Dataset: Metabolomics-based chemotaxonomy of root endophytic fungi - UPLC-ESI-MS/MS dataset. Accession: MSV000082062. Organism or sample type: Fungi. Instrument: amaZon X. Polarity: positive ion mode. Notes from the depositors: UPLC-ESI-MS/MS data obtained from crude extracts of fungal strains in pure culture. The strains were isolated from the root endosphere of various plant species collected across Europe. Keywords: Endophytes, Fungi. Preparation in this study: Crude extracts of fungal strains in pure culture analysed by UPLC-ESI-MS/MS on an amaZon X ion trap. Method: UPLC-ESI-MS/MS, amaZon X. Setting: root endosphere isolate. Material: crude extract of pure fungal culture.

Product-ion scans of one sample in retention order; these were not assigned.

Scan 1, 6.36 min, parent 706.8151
560.2382 | 100; 561.2700 | 78; 398.1746 | 70; 399.1167 | 27; 560.3871 | 23; 380.2982 | 14; 562.1583 | 13; 591.9282 | 10; 366.2091 | 7; 654.9598 | 7; 570.2717 | 7; 367.2090 | 6; 645.1157 | 6; 447.7114 | 5; 373.9281 | 5; 553.9906 | 5; 576.0215 | 5; 412.0398 | 5; 381.1153 | 5; 483.0218 | 4; 440.1151 | 4; 397.2719 | 4

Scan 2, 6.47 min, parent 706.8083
560.2968 | 100; 561.1329 | 25; 399.1695 | 23; 398.0799 | 19; 562.3034 | 7; 306.8970 | 7; 561.3555 | 5; 687.3347 | 5; 430.8347 | 5; 644.1785 | 5; 398.3051 | 4; 689.1474 | 4; 253.1152 | 4; 326.1150 | 3; 525.1464 | 3; 623.1422 | 1

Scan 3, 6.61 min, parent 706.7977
560.3042 | 100; 561.3046 | 78; 398.0750 | 17; 384.0529 | 13; 399.1738 | 13; 334.9282 | 13; 612.2406 | 10; 602.0840 | 10; 398.2521 | 10; 400.0840 | 6; 368.1155 | 6; 312.9904 | 6; 309.8968 | 5; 690.3348 | 5; 672.0060 | 4; 334.0527 | 4; 645.3339 | 4; 560.7423 | 4; 562.3056 | 4; 380.1449 | 3; 254.9888 | 3; 662.2999 | 1

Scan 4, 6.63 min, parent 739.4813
721.4564 | 100; 721.2482 | 69; 566.9906 | 68; 722.3447 | 61; 230.9281 | 44; 252.9796 | 43; 720.4592 | 39; 558.6783 | 29; 678.2086 | 29; 478.1155 | 25; 271.0662 | 25; 399.8345 | 23; 594.1560 | 23; 412.0604 | 22; 702.9592 | 22; 414.2405 | 21; 429.9286 | 20; 416.9908 | 20; 594.3981 | 20; 271.2474 | 19; 723.3681 | 19; 413.3375 | 18

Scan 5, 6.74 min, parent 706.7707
560.2725 | 100; 561.3150 | 25; 398.1925 | 22; 678.4291 | 11; 604.8973 | 6; 366.0904 | 5; 529.2095 | 5; 453.0528 | 4; 688.8371 | 4; 562.2843 | 4; 368.0530 | 4; 353.7714 | 4; 553.9907 | 4; 662.2344 | 3; 517.6179 | 3; 426.1811 | 3; 618.4595 | 3; 485.9944 | 3; 396.1154 | 3; 560.6149 | 3; 399.1156 | 3; 507.8351 | 2

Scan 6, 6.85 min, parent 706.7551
560.2299 | 100; 561.2949 | 28; 605.3555 | 28; 398.1423 | 16; 394.0843 | 14; 588.3657 | 12; 593.2718 | 11; 688.1234 | 11; 399.1844 | 10; 606.7725 | 9; 689.5282 | 9; 372.9298 | 9; 660.1789 | 8; 516.3658 | 7; 616.2724 | 7; 690.1783 | 7; 576.6534 | 6; 481.9905 | 6; 577.4280 | 6; 407.3028 | 5; 483.8340 | 5; 553.0854 | 5

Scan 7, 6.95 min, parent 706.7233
560.2057 | 100; 561.2606 | 35; 398.1638 | 34; 560.4005 | 21; 380.0504 | 20; 399.0829 | 19; 624.1868 | 13; 568.4023 | 10; 365.0841 | 10; 535.1469 | 10; 562.3288 | 10; 498.7407 | 8; 672.2404 | 7; 674.9911 | 6; 320.7719 | 6; 429.1259 | 6; 524.9416 | 6; 687.0219 | 5; 570.9598 | 5; 676.9905 | 5; 563.2632 | 5; 336.0215 | 5

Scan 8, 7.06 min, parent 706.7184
560.2916 | 100; 561.2482 | 43; 398.1907 | 33; 689.2014 | 17; 399.1406 | 16; 690.1484 | 13; 335.1157 | 13; 381.0463 | 12; 687.2328 | 10; 518.8973 | 10; 562.2511 | 9; 561.3906 | 7; 672.0538 | 7; 453.3342 | 6; 522.2095 | 5; 550.4982 | 5; 319.8656 | 5; 565.0527 | 5; 669.1784 | 5; 665.1580 | 5; 281.9906 | 5; 659.8964 | 4

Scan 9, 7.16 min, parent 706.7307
560.2535 | 100; 561.1510 | 41; 334.0674 | 37; 398.0858 | 34; 690.2131 | 14; 389.2388 | 14; 569.1156 | 12; 335.1696 | 9; 561.3530 | 9; 643.9905 | 9; 364.9907 | 9; 649.2404 | 8; 562.0892 | 8; 645.1749 | 8; 659.7739 | 7; 296.8656 | 7; 687.1961 | 7; 384.3081 | 7; 395.0325 | 6; 350.8400 | 6; 325.8965 | 6; 659.0214 | 6

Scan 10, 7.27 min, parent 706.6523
560.3100 | 100; 561.2080 | 45; 258.9594 | 17; 399.2454 | 17; 334.1156 | 13; 398.1667 | 13; 607.2113 | 12; 562.2645 | 12; 336.0357 | 11; 658.2098 | 11; 644.1153 | 10; 463.9592 | 10; 381.1474 | 10; 687.5543 | 10; 331.9593 | 10; 336.1825 | 10; 399.0228 | 9; 690.4907 | 7; 414.9906 | 7; 623.3029 | 7; 689.2400 | 7; 624.9594 | 7

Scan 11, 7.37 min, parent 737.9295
429.0724 | 100; 591.1943 | 54; 592.2109 | 36; 593.2704 | 35; 430.0508 | 27; 557.4257 | 26; 381.2075 | 23; 513.1781 | 19; 395.0243 | 16; 253.0844 | 16; 719.3344 | 14; 470.0532 | 14; 393.1232 | 14; 548.8353 | 14; 276.9905 | 13; 648.0552 | 13; 373.0219 | 13; 696.9035 | 12; 658.1778 | 12; 377.0216 | 12; 673.2089 | 11; 281.1090 | 11

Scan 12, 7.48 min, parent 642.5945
477.0475 | 100; 393.0359 | 38; 478.0629 | 24; 332.9973 | 15; 417.0134 | 12; 391.0459 | 9; 394.0813 | 8; 582.2401 | 7; 375.0969 | 7; 583.1891 | 6; 459.1139 | 5; 482.0673 | 5; 479.0016 | 5; 375.8656 | 5; 332.1481 | 5; 433.1443 | 4; 607.2719 | 4; 373.1777 | 4; 478.2396 | 3; 477.3432 | 3; 398.9539 | 3; 317.8969 | 3
